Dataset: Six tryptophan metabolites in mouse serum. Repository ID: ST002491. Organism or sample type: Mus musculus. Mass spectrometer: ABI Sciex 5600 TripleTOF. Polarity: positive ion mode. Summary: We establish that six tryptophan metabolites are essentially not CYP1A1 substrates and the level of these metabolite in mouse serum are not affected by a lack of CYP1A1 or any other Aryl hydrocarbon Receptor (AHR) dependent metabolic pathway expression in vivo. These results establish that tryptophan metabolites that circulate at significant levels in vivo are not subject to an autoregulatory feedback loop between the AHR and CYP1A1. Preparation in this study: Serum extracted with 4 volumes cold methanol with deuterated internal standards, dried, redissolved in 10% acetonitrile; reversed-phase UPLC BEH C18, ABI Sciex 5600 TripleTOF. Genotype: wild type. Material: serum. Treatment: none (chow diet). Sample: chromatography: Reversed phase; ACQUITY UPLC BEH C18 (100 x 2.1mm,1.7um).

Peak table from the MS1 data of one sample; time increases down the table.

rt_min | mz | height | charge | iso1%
7.81 | 141.9581 | 2.3e2 | - | -
7.81 | 715.7781 | 2.3e2 | - | -
7.86 | 139.1112 | 8.9e2 | - | -
7.86 | 848.4983 | 4.8e2 | - | -
7.86 | 737.0996 | 3.9e2 | - | -
7.86 | 954.5611 | 3.6e2 | 3 | 115
7.86 | 863.5308 | 2.6e2 | - | -
7.86 | 911.5280 | 2.1e2 | - | -
7.86 | 873.5178 | 1.9e2 | - | -
7.90 | 992.2343 | 5.9e2 | - | -
7.90 | 908.8046 | 4.8e2 | - | -
7.90 | 979.5808 | 4.5e2 | - | -
7.90 | 991.5792 | 3.7e2 | - | -
7.90 | 793.4862 | 3.5e2 | - | -
7.90 | 994.5994 | 3.3e2 | - | -
7.90 | 900.5578 | 2.9e2 | - | -
7.90 | 925.5534 | 2.6e2 | - | -
7.90 | 217.1049 | 2.5e2 | - | -
7.90 | 948.5485 | 2.4e2 | - | -
7.90 | 797.4820 | 2.2e2 | - | -
7.90 | 89.9394 | 2.1e2 | - | -
7.90 | 897.8031 | 1.7e2 | - | -
7.94 | 991.2169 | 6.0e2 | - | -
7.94 | 936.5741 | 2.2e2 | 2 | 94
7.94 | 955.5695 | 2.1e2 | - | -
7.99 | 922.5487 | 3.1e2 | - | -
7.99 | 869.7877 | 1.7e2 | - | -
8.03 | 479.2818 | 1.0e3 | 1 | 34
8.03 | 959.5731 | 4.0e2 | - | -
8.03 | 940.5757 | 2.9e2 | - | -
8.03 | 842.0159 | 2.7e2 | - | -
8.03 | 982.5806 | 2.7e2 | - | -
8.03 | 991.5990 | 2.5e2 | - | -
8.03 | 912.5473 | 2.3e2 | - | -
8.03 | 894.5513 | 2.2e2 | - | -
8.03 | 898.5449 | 2.0e2 | - | -
8.03 | 936.3277 | 1.8e2 | - | -
8.03 | 884.5362 | 1.5e2 | - | -
8.03 | 857.5192 | 1.4e2 | - | -
8.03 | 703.4398 | 1.3e2 | - | -
8.07 | 996.5942 | 3.5e2 | - | -
8.07 | 814.5032 | 2.3e2 | - | -
8.07 | 950.0867 | 2.0e2 | - | -
8.07 | 758.9707 | 1.7e2 | - | -
8.07 | 731.4555 | 1.6e2 | - | -
8.07 | 907.5461 | 1.6e2 | - | -
8.07 | 982.0748 | 9.0e1 | - | -
8.12 | 905.5599 | 2.3e2 | - | -
8.12 | 922.3208 | 1.6e2 | - | -
8.12 | 996.8090 | 1.5e2 | - | -
8.12 | 786.7384 | 1.4e2 | - | -
8.16 | 842.2699 | 2.4e2 | - | -
8.16 | 949.5718 | 2.3e2 | - | -
8.16 | 842.5225 | 2.0e2 | - | -
8.16 | 999.5968 | 1.9e2 | - | -
8.16 | 943.5673 | 1.7e2 | - | -
8.16 | 923.5534 | 1.6e2 | - | -
8.16 | 950.3406 | 1.6e2 | - | -
8.16 | 887.5376 | 1.5e2 | - | -
8.16 | 870.7971 | 8.7e1 | - | -
8.20 | 925.8218 | 2.4e2 | - | -
8.20 | 990.5930 | 2.3e2 | - | -
8.20 | 870.2933 | 2.1e2 | - | -
8.20 | 971.9929 | 2.1e2 | - | -
8.20 | 893.5542 | 1.8e2 | - | -
8.20 | 924.5661 | 1.7e2 | - | -
8.20 | 898.0568 | 1.7e2 | - | -
8.20 | 898.3030 | 1.6e2 | - | -
8.20 | 814.2586 | 1.5e2 | - | -
8.20 | 952.8381 | 1.3e2 | - | -
8.20 | 995.3721 | 1.2e2 | - | -
8.20 | 279.1194 | 8.0e1 | - | -
8.25 | 186.2209 | 3.4e2 | - | -
8.25 | 981.3617 | 2.1e2 | - | -
8.25 | 870.0383 | 2.1e2 | - | -
8.25 | 960.3844 | 1.5e2 | - | -
8.25 | 892.2787 | 1.3e2 | - | -
8.29 | 323.0570 | 4.4e2 | - | -
8.29 | 55.0084 | 1.7e2 | - | -
8.29 | 984.1007 | 1.2e2 | - | -
8.33 | 416.9952 | 5.4e2 | - | -
8.33 | 953.5864 | 2.9e2 | - | -
8.33 | 975.5802 | 2.3e2 | - | -
8.33 | 975.8225 | 1.6e2 | - | -
8.33 | 995.6098 | 1.5e2 | - | -
8.33 | 137.0950 | 1.1e2 | - | -
8.33 | 954.0947 | 1.1e2 | - | -
8.38 | 195.0985 | 1.1e3 | - | -
8.38 | 367.0214 | 7.4e2 | - | -
8.38 | 227.1265 | 6.5e2 | - | -
8.38 | 523.3068 | 6.1e2 | - | -
8.38 | 245.1371 | 4.0e2 | - | -
8.38 | 405.2452 | 3.7e2 | - | -
8.38 | 938.5689 | 3.3e2 | - | -
8.38 | 155.1060 | 3.2e2 | - | -
8.38 | 982.6026 | 3.2e2 | - | -
8.38 | 976.5965 | 2.9e2 | - | -
8.38 | 918.3648 | 2.9e2 | - | -
8.38 | 940.7801 | 2.8e2 | - | -
8.38 | 962.5841 | 2.7e2 | - | -
